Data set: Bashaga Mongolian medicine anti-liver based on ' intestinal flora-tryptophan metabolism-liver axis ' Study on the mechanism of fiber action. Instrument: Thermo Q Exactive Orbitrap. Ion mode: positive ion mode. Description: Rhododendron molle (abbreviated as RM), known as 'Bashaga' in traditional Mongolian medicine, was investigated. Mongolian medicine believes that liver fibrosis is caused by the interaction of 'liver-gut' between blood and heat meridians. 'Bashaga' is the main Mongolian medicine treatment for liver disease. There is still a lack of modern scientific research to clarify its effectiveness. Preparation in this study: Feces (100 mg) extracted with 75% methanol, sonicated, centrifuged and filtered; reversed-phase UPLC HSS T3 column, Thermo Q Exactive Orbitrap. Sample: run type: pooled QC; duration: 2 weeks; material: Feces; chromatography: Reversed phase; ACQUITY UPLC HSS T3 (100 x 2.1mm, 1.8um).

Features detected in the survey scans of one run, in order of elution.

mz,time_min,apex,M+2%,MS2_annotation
600.359,6.87,2.9e6,-,
520.340,6.91,3.0e7,5,LPC 18:2; C26H50NO7P [M+H]+
373.274,6.91,9.6e6,-,
355.263,6.91,9.0e6,-,
427.358,6.91,3.1e6,-,C29H47O2+
542.322,6.91,2.4e6,-,
149.096,6.95,2.8e6,-,
437.342,6.98,5.3e6,-,C30H45O2+
455.352,6.98,4.2e6,-,
394.278,7.05,2.6e6,-,
457.332,7.09,1.3e7,-,C29H45O4+
369.243,7.09,2.5e6,-,C24H33O3+
462.298,7.16,2.9e6,-,
154.990,7.24,2.9e7,-,
113.964,7.24,7.3e6,-,
169.978,7.24,5.0e6,-,
141.984,7.24,3.9e6,-,
454.293,7.27,3.3e8,4,LPE 16:0; C21H44NO7P [M+H]+
457.368,7.27,4.4e7,5,C30H49O3+
439.357,7.27,3.4e7,5,
907.578,7.27,1.4e7,-,
421.347,7.27,1.1e7,-,
436.283,7.27,9.3e6,-,
476.275,7.27,6.4e6,-,
313.274,7.27,5.8e6,-,C19H37O3+
351.253,7.27,2.9e6,-,C21H35O4+
275.123,7.31,2.7e6,-,
257.211,7.38,3.2e6,-,
371.295,7.38,2.5e6,-,C25H39O2+
496.340,7.45,6.1e7,5,LPC 16:0; C24H50NO7P [M+H]+
518.322,7.45,3.4e6,-,LPC 16:0; C24H50NO7P [M+Na]+
443.183,7.53,2.8e6,-,
353.269,7.60,1.3e7,-,
279.232,7.60,1.2e7,-,C18H31O2+
393.261,7.60,6.3e6,-,
522.356,7.60,3.3e6,-,LPC 18:1; C26H52NO7P [M+H]+
480.309,7.67,6.4e6,5,LPE 18:1; C23H46NO7P [M+H]+
438.298,7.71,1.6e7,-,
131.534,7.78,2.7e6,-,
522.356,7.82,2.4e7,5,LPC 18:1; C26H52NO7P [M+H]+
409.347,7.82,1.5e7,-,C29H45O+
427.357,7.82,1.4e7,4,
468.309,7.82,4.7e6,-,LPE 17:0; C22H46NO7P [M+H]+
443.352,7.89,1.7e7,5,C29H47O3+
235.169,7.89,5.0e6,-,
425.342,7.89,4.8e6,-,C29H45O2+
110.021,7.93,1.4e7,-,
131.534,7.96,3.1e6,-,
468.309,8.04,1.2e7,-,LPE 17:0; C22H46NO7P [M+H]+
263.237,8.07,2.3e7,2,
281.248,8.07,1.5e7,-,
299.258,8.07,9.0e6,-,C18H35O3+
245.227,8.07,5.7e6,-,C18H29+
355.178,8.07,3.1e6,29,
330.264,8.07,2.4e6,-,
277.216,8.11,8.5e6,2,C18H29O2+
295.227,8.11,6.0e6,-,C18H31O3+
464.314,8.11,4.7e6,-,
317.209,8.11,3.1e6,-,
498.283,8.18,3.2e6,-,
277.180,8.22,1.1e7,-,C17H25O3+
409.347,8.22,7.5e6,-,C29H45O+
262.144,8.22,4.3e6,-,
427.358,8.22,3.6e6,-,C29H47O2+
311.258,8.22,3.4e6,-,
110.021,8.25,6.0e7,-,
182.985,8.25,1.3e7,-,
131.534,8.25,4.4e6,-,
110.522,8.25,4.4e6,-,
109.023,8.25,3.8e6,-,
425.342,8.29,2.8e6,-,C29H45O2+
439.357,8.36,4.5e6,-,
459.347,8.40,4.2e6,-,
441.337,8.40,3.9e6,-,C29H45O3+
279.232,8.43,1.2e7,-,
297.243,8.43,8.9e6,-,
379.284,8.51,7.1e6,-,C23H39O4+
182.985,8.51,4.1e6,-,
281.248,8.51,4.0e6,-,C18H33O2+
149.024,8.62,3.0e7,-,
279.159,8.62,5.9e6,-,
205.086,8.62,4.3e6,-,C12H13O3+
190.050,8.62,2.5e6,-,C10H8NO3+
279.232,8.65,1.7e7,2,
297.243,8.65,1.2e7,2,
283.263,8.69,1.9e7,-,
359.295,8.69,1.8e7,3,C24H39O2+
265.253,8.69,1.5e7,-,C18H34O2 [M+H-H2O]+
441.373,8.69,4.8e6,-,
247.242,8.69,3.9e6,-,C18H31+
341.284,8.69,3.6e6,-,C24H37O+
455.352,8.72,1.4e7,-,
437.342,8.72,3.9e6,-,C30H45O2+
112.018,8.76,1.0e7,-,
131.534,8.76,4.1e6,-,
110.021,8.79,1.5e7,-,
353.269,8.83,1.3e7,-,
482.324,8.83,8.3e6,-,
261.221,8.83,2.6e6,-,C18H29O+
335.258,8.83,2.5e6,-,C21H35O3+
